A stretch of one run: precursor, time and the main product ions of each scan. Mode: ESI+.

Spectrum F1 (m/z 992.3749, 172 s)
149.0597 (62)
177.0546 (213)
191.0701 (136)
195.0651 (106)
209.0807 (1000)

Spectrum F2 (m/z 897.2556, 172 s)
98.9760 (79)
158.9970 (63)
181.0173 (172)
199.0287 (238)
201.0073 (114)
205.0159 (94)
206.9968 (77)
209.0813 (92)
219.0168 (304)
223.0274 (239)
225.0063 (67)
233.0121 (470)
251.0226 (468)
265.0385 (685)
269.0322 (81)
283.0483 (443)
289.0386 (112)
303.0389 (87)
307.0487 (562)
325.0595 (421)
349.0588 (287)
351.0403 (72)
367.0723 (111)
377.0534 (277)
395.0662 (69)
427.0912 (475)
445.1014 (1000)
491.1079 (678)

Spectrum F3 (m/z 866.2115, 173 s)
149.0604 (65)
177.0546 (209)
191.0703 (352)
195.0662 (117)
207.9821 (59)
209.0807 (1000)
235.9772 (124)
248.9866 (51)
253.9879 (55)
263.9710 (249)
266.9972 (57)
268.0030 (64)
275.9945 (96)
280.0034 (49)
294.0048 (103)
298.0141 (81)
304.0032 (66)
307.9975 (658)
312.0312 (58)
321.0062 (53)
322.0125 (148)
334.0133 (66)
340.0232 (72)
358.0353 (46)
392.0230 (54)
410.0285 (684)
442.0534 (55)
520.0884 (99)

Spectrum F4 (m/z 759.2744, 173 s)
103.0550 (37)
149.0597 (180)
159.0441 (217)
177.0546 (495)
191.0702 (1000)
195.0651 (135)
209.0807 (480)

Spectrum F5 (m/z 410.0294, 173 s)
81.0341 (51)
135.0441 (112)
144.9586 (75)
157.9661 (44)
164.0169 (46)
182.9736 (55)
185.9610 (66)
196.9879 (53)
206.9739 (92)
207.9817 (309)
215.9718 (48)
224.9836 (48)
225.9929 (76)
235.9767 (567)
248.9833 (149)
250.9639 (100)
253.9860 (193)
263.9710 (730)
263.9966 (50)
266.9948 (294)
268.0029 (175)
281.9836 (48)
294.9897 (131)
304.0050 (67)
307.9973 (1000)
321.0048 (158)
334.0111 (103)
410.0312 (173)

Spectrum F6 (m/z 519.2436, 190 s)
110.0968 (34)
166.0868 (77)
172.0389 (233)
190.0501 (37)
195.0654 (49)
204.0654 (1000)
357.1450 (45)
393.1897 (83)
433.1831 (44)
519.2412 (842)

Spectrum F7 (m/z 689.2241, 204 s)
265.1100 (129)
297.0996 (82)
327.1608 (128)
337.1621 (82)
387.1824 (185)
391.1191 (69)
450.1369 (205)
451.1426 (1000)
513.5607 (49)
689.2250 (795)

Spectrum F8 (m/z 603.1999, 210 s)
85.0289 (23)
154.1264 (18)
167.0719 (18)
185.0417 (31)
192.9783 (19)
215.0703 (28)
227.1100 (21)
238.0528 (18)
243.8682 (22)
258.7399 (19)
259.0965 (35)
260.1008 (34)
361.0903 (70)
379.0975 (29)
423.2372 (51)
425.2503 (127)
440.1471 (24)
441.1534 (24)
603.1999 (1000)

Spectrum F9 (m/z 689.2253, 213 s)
174.8008 (37)
177.0556 (37)
235.8741 (33)
252.0318 (32)
265.1096 (52)
272.0893 (79)
273.0922 (57)
297.0986 (31)
327.1621 (38)
387.1807 (220)
391.1230 (37)
423.2382 (54)
439.2286 (34)
440.2322 (72)
451.1436 (1000)
465.2514 (52)
509.2351 (59)
625.1747 (561)
657.1999 (139)
666.9111 (34)

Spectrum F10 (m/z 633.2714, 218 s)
151.0002 (19)
201.0369 (29)
217.0322 (54)
219.0478 (67)
243.1711 (41)
245.1883 (35)
249.0501 (21)
261.1829 (75)
403.2092 (70)
421.2220 (70)
423.2348 (127)
437.2124 (43)
439.2298 (339)
449.3239 (22)
455.2256 (55)
514.3984 (28)
597.2507 (35)
615.2595 (86)
633.2715 (1000)

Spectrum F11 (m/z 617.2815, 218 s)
151.0001 (19)
181.0110 (17)
199.0214 (21)
201.0367 (52)
203.0530 (49)
217.0316 (26)
219.0477 (29)
243.1727 (12)
245.1866 (16)
261.1823 (15)
401.1937 (13)
403.2080 (46)
405.2246 (36)
421.2188 (111)
423.2347 (340)
437.2143 (27)
439.2297 (202)
581.2557 (25)
599.2691 (59)
617.2771 (1000)

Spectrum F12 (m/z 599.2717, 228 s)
107.0858 (30)
137.0600 (156)
144.9874 (86)
167.0697 (37)
172.9819 (313)
178.8054 (28)
185.0423 (39)
201.0371 (214)
202.9927 (140)
203.0523 (386)
217.0325 (29)
218.9890 (33)
219.0475 (144)
245.1880 (38)
261.1822 (153)
379.0858 (105)
383.1826 (36)
403.2101 (62)
405.2252 (292)
407.2398 (105)
421.2191 (75)
423.2348 (876)
441.1898 (135)
575.2683 (34)
581.2540 (52)
599.2666 (1000)

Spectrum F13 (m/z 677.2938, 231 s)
151.0008 (346)
163.0757 (788)
199.0217 (393)
235.0433 (347)
261.1815 (411)
285.0388 (365)
286.0477 (526)
396.7426 (336)
427.9744 (355)
453.2459 (528)
469.2462 (511)
531.2202 (715)
613.2449 (1000)

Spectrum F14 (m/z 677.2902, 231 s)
125.0128 (38)
155.0309 (55)
167.8506 (41)
181.0111 (44)
199.0215 (70)
261.1820 (73)
326.6688 (36)
419.2029 (83)
451.2280 (92)
453.2440 (137)
469.2420 (116)
524.4314 (43)
531.2222 (115)
613.2435 (69)
677.2839 (1000)

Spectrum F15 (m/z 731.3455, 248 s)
87.1101 (52)
104.9855 (49)
227.7658 (57)
291.9449 (58)
413.1798 (100)
469.2054 (163)
569.2901 (67)
641.3137 (1000)
731.3455 (518)

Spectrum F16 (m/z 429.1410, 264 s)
93.9532 (16)
159.0434 (40)
175.0385 (29)
189.0547 (35)
190.0621 (71)
191.0703 (108)
217.0465 (105)
249.0715 (46)
267.0848 (22)
337.1045 (21)
365.1003 (25)
379.1730 (19)
397.1260 (77)
429.1367 (1000)

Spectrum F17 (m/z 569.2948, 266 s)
91.9467 (44)
195.0994 (89)
199.9476 (46)
251.1255 (195)
307.1526 (159)
332.9618 (45)
388.9893 (46)
479.2607 (1000)
569.2922 (301)

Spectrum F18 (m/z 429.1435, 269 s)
121.0279 (27)
159.0439 (96)
175.0386 (41)
189.0546 (88)
190.0621 (84)
191.0701 (249)
217.0470 (104)
221.0814 (28)
249.0727 (52)
365.1000 (74)
397.1266 (109)
411.7888 (25)
429.1375 (1000)

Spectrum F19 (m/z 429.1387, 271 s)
147.0439 (21)
156.9489 (22)
159.0442 (61)
175.0384 (28)
189.0546 (66)
190.0631 (71)
191.0704 (190)
217.0477 (143)
249.0717 (53)
259.0593 (30)
267.0858 (29)
341.2086 (26)
347.0941 (27)
397.1300 (31)
429.1367 (1000)

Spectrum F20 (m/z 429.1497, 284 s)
87.9831 (67)
159.0446 (278)
161.0603 (314)
165.0909 (153)
175.0392 (194)
189.0546 (597)
190.0624 (933)
191.0703 (912)
193.0862 (214)
217.0465 (181)
221.0809 (1000)
245.8105 (76)
277.0865 (118)
291.3220 (66)
311.2019 (65)
319.0967 (82)
337.1067 (126)
347.0921 (169)
365.1026 (300)
397.1277 (162)

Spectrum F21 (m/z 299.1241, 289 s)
143.0465 (81)
184.8889 (56)
188.9154 (33)
202.0599 (780)
234.9250 (30)
255.1325 (598)
271.1301 (773)
299.1230 (1000)

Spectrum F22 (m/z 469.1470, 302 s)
197.0208 (249)
198.0287 (99)
199.0364 (84)
213.0520 (34)
217.0829 (55)
229.0471 (1000)
231.0626 (188)
245.0782 (184)
373.0680 (146)
377.1003 (46)
391.1129 (51)
405.0940 (192)
419.1089 (41)
437.1197 (231)
451.1372 (128)
469.1461 (73)

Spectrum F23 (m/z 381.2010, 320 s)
116.1159 (60)
128.9045 (52)
130.1395 (64)
137.1026 (48)
323.1617 (1000)
326.1721 (56)
381.2042 (562)

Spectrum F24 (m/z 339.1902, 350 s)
81.0705 (71)
93.0701 (44)
96.0519 (47)
97.1013 (75)
125.0969 (57)
269.1117 (72)
321.1794 (140)
339.1908 (1000)

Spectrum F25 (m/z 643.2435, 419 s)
125.9083 (47)
198.0093 (49)
308.1432 (47)
439.1393 (53)
441.1940 (108)
467.1720 (109)
468.1754 (50)
469.1849 (61)
496.1692 (118)
555.2230 (294)
583.2192 (1000)
615.2496 (70)
643.2485 (767)

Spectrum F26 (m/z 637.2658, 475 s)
77.6598 (100)
241.3368 (68)
310.6335 (109)
577.2444 (322)
637.2650 (1000)

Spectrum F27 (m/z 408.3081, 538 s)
81.0191 (816)
94.0268 (366)
95.0344 (43)
108.0428 (92)
122.0577 (49)
136.0737 (102)
150.0894 (176)
164.1045 (212)
178.1204 (213)
191.9492 (38)
192.1353 (211)
206.1524 (134)
219.1940 (39)
221.1737 (203)
236.1616 (45)
250.1772 (1000)
266.1720 (340)
297.0110 (43)

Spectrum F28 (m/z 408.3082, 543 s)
81.0191 (737)
94.0267 (361)
108.0421 (74)
122.0575 (72)
136.0730 (67)
150.0889 (148)
164.1047 (142)
178.1206 (161)
192.1358 (185)
206.1514 (204)
220.1660 (53)
221.1752 (275)
236.1614 (66)
248.1629 (80)
250.1773 (1000)
266.1725 (212)
392.2012 (55)

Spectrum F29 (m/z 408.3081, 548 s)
81.0191 (750)
94.0268 (277)
108.0425 (110)
122.0575 (77)
136.0735 (89)
150.0890 (139)
164.1053 (180)
178.1210 (187)
181.9226 (57)
192.1362 (130)
206.1523 (183)
221.1761 (170)
250.1774 (1000)
266.1732 (220)
278.2102 (68)
301.0742 (61)
404.0311 (69)
406.2948 (83)

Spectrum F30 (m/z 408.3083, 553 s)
81.0191 (889)
94.0268 (290)
108.0422 (104)
122.0582 (63)
136.0734 (105)
137.0817 (54)
150.0893 (199)
150.8406 (43)
163.7988 (38)
164.0925 (44)
164.1043 (189)
178.1195 (205)
192.1357 (136)
206.1517 (145)
220.1662 (52)
221.1750 (280)
236.1611 (64)
236.8589 (37)
250.1775 (1000)
266.1722 (269)

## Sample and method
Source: Stachytarpheta cayennensis
Acquired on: Q Exactive
Sample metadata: latitude and longitude as deposited: 21.63 N, 158.04 W; method: C18 reverse phase, positive mode, Q Exactive; material: plant; extract: methanol-water (4:1)
Title: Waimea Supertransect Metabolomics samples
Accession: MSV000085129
